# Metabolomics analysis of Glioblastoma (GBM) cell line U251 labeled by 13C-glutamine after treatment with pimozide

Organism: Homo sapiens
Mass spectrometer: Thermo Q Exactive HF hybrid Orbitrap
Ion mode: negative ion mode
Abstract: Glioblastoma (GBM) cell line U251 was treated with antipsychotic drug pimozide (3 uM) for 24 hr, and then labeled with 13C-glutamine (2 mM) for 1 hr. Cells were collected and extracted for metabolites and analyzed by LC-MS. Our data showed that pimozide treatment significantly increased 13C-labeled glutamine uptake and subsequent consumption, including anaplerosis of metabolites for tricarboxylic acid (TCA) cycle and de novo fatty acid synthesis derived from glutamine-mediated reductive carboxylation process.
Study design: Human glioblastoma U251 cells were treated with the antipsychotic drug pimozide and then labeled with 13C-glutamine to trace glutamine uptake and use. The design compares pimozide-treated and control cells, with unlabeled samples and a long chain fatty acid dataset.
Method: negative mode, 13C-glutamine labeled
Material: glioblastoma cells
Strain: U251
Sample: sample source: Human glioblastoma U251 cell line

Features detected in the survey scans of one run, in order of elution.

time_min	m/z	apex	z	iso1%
4.72	231.087	1.7e5	-	-
4.72	234.984	1.5e5	-	-
4.72	505.010	1.3e5	-	-
4.72	278.989	1.2e5	-	-
4.72	356.999	7.6e5	1	10
4.72	339.008	5.0e5	-	-
4.72	391.002	3.9e5	-	-
4.72	268.985	3.6e5	-	-
4.72	336.992	3.5e5	-	-
4.72	423.009	2.7e5	-	-
4.72	351.010	2.7e5	-	-
4.72	300.992	2.4e5	-	-
4.72	405.019	2.2e5	-	-
4.72	260.982	2.1e5	-	-
4.72	342.983	2.1e5	-	-
4.72	316.986	1.9e5	-	-
4.72	408.990	1.8e5	-	-
4.72	292.986	1.7e5	-	-
4.72	332.999	1.7e5	-	-
4.72	88.040	1.6e5	-	-
4.72	406.995	1.6e5	-	-
4.72	421.016	1.5e5	-	-
4.72	473.003	1.5e5	-	-
4.72	386.986	1.5e5	-	-
4.72	439.003	1.5e5	-	-
4.72	433.014	1.4e5	-	-
4.72	455.015	1.4e5	-	-
4.72	246.984	1.4e5	-	-
4.72	487.020	1.3e5	-	-
4.72	213.056	1.3e5	-	-
4.72	315.008	1.3e5	-	-
4.72	284.980	1.2e5	-	-
4.72	312.993	1.2e5	-	-
4.72	387.028	1.2e5	-	-
4.72	260.998	1.2e5	-	-
4.72	122.000	1.2e5	-	-
4.72	308.998	8.0e5	1	9
4.72	218.988	5.7e5	-	-
4.72	341.005	5.1e5	-	-
4.72	324.992	4.6e5	-	-
4.72	374.988	4.4e5	-	-
4.72	307.002	4.1e5	-	-
4.72	373.013	3.9e5	-	-
4.72	323.014	3.5e5	-	-
4.72	294.983	2.9e5	-	-
4.72	368.999	2.9e5	-	-
4.72	201.077	2.7e5	-	-
4.72	355.022	2.5e5	-	-
4.72	389.007	2.1e5	-	-
4.72	354.981	2.1e5	-	-
4.72	401.007	1.9e5	-	-
4.72	262.993	1.9e5	-	-
4.72	298.996	1.8e5	-	-
4.72	418.994	1.8e5	-	-
4.72	376.983	1.6e5	-	-
4.72	331.002	1.5e5	-	-
4.72	371.018	1.5e5	-	-
4.72	288.992	1.5e5	-	-
4.72	383.018	1.5e5	-	-
4.72	281.005	1.4e5	-	-
4.72	348.992	1.4e5	-	-
4.72	320.998	1.4e5	-	-
4.72	305.023	1.4e5	-	-
4.72	451.000	1.4e5	-	-
4.72	251.059	1.3e5	-	-
4.72	238.995	1.3e5	-	-
4.72	295.002	1.3e5	-	-
4.72	617.303	1.3e5	-	-
4.72	256.986	1.2e5	-	-
4.72	334.977	1.2e5	-	-
4.72	231.123	1.2e5	-	-
4.72	483.007	1.2e5	-	-
4.72	305.004	1.2e5	-	-
4.72	465.019	1.2e5	-	-
4.73	105.960	1.1e6	-	-
4.73	276.992	7.8e5	1	8
4.73	326.989	4.1e5	-	-
4.73	250.995	3.8e5	-	-
4.73	192.989	3.4e5	-	-
4.73	274.995	3.1e5	-	-
4.73	319.002	3.1e5	-	-
4.73	185.082	2.6e5	-	-
4.73	224.998	2.3e5	-	-
4.73	245.002	2.3e5	-	-
4.73	289.011	2.2e5	-	-
4.73	321.018	2.1e5	-	-
4.73	139.002	2.1e5	-	-
4.73	304.986	2.0e5	-	-
4.73	212.996	1.9e5	-	-
4.73	283.001	1.9e5	-	-
4.73	333.019	1.8e5	-	-
4.73	238.981	1.8e5	-	-
4.73	247.002	1.6e5	-	-
4.73	272.998	1.4e5	-	-
4.73	199.098	1.3e5	-	-
4.73	471.010	1.3e5	-	-
4.73	207.005	1.2e5	-	-
4.73	259.001	9.9e5	1	7
4.73	291.007	6.9e5	-	-
4.73	244.985	6.7e5	-	-
4.73	112.006	6.6e5	-	-
4.73	180.990	5.5e5	-	-
4.73	115.076	3.5e5	-	-
4.73	273.016	3.0e5	-	-
4.73	293.179	2.8e5	-	-
4.73	286.996	2.5e5	-	-
4.73	242.989	2.3e5	-	-
4.73	230.987	1.9e5	-	-
4.73	264.993	1.8e5	-	-
4.73	301.011	1.7e5	-	-
4.73	146.988	1.6e5	-	-
4.73	573.272	1.6e5	-	-
4.73	174.999	1.5e5	-	-
4.73	223.000	1.5e5	-	-
4.73	154.993	1.4e5	-	-
4.73	266.989	1.3e5	-	-
4.73	221.082	1.3e5	-	-
4.73	296.999	1.3e5	-	-
4.73	271.001	1.2e5	-	-
4.73	309.174	1.1e5	-	-
4.73	257.139	8.4e5	1	13
4.73	241.010	5.6e5	-	-
4.73	162.999	4.5e5	-	-
4.73	339.200	3.8e5	1	20
4.73	200.998	2.9e5	-	-
4.73	207.066	2.5e5	-	-
4.73	257.005	2.4e5	-	-
4.73	212.979	2.3e5	-	-
4.73	94.995	2.3e5	-	-
4.73	269.004	1.8e5	-	-
4.73	206.989	1.8e5	-	-
4.73	233.004	1.8e5	-	-
4.73	334.997	1.7e5	-	-
4.73	186.999	1.6e5	-	-
4.73	186.983	1.4e5	-	-
4.73	137.024	1.4e5	-	-
4.73	302.990	1.4e5	-	-
4.73	188.998	1.3e5	-	-
4.73	329.006	1.2e5	-	-
4.73	627.028	1.1e5	-	-
4.73	115.040	9.4e5	1	6
4.73	311.168	8.0e5	1	19
4.73	168.990	4.4e5	-	-
4.73	297.153	3.4e5	-	-
4.73	142.992	2.8e5	-	-
4.73	150.998	1.7e5	-	-
4.73	545.026	1.6e5	-	-
4.73	215.092	1.6e5	-	-
4.73	236.998	1.5e5	-	-
4.73	272.981	1.5e5	-	-
4.73	531.008	1.5e5	-	-
4.73	384.991	1.5e5	-	-
4.73	182.009	1.4e5	-	-
4.73	551.015	1.4e5	-	-
4.73	595.022	1.3e5	-	-
4.73	223.019	1.3e5	-	-
4.73	579.027	1.3e5	-	-
4.73	577.034	1.2e5	-	-
4.73	240.975	1.2e5	-	-
4.73	583.023	1.2e5	-	-
4.74	209.004	9.4e5	1	6
4.74	187.061	3.0e5	-	-
4.74	217.108	2.2e5	-	-
4.74	127.077	2.0e5	-	-
4.74	513.020	1.9e5	-	-
4.74	128.997	1.9e5	-	-
4.74	519.010	1.8e5	-	-
4.74	499.002	1.7e5	-	-
4.74	563.015	1.4e5	-	-
4.74	252.992	1.1e5	-	-
4.74	118.993	9.1e5	-	-
4.74	170.988	2.8e5	-	-
4.74	481.014	2.5e5	-	-
4.74	254.989	2.4e5	-	-
4.74	463.026	2.2e5	-	-
4.74	449.007	2.1e5	-	-
4.74	351.185	2.1e5	-	-
4.74	367.003	2.0e5	-	-
4.74	317.006	2.0e5	-	-
4.74	495.032	1.9e5	-	-
4.74	501.021	1.8e5	-	-
4.74	147.067	1.7e5	-	-
4.74	469.016	1.7e5	-	-
4.74	190.994	1.5e5	-	-
4.74	445.035	1.5e5	-	-
4.74	191.013	1.3e5	-	-
4.74	527.039	1.3e5	-	-
4.74	466.994	1.3e5	-	-
4.74	416.999	1.7e5	-	-
4.74	487.003	1.4e5	-	-
4.74	483.027	1.1e5	-	-
4.74	92.996	9.8e5	-	-
4.74	183.066	1.9e5	-	-
4.74	437.009	1.3e5	-	-
4.75	181.054	4.2e5	-	-
4.75	203.049	2.8e5	-	-
4.75	323.153	2.2e5	-	-
4.75	399.011	2.2e5	-	-
4.75	431.019	2.1e5	-	-
4.75	203.092	1.8e5	-	-
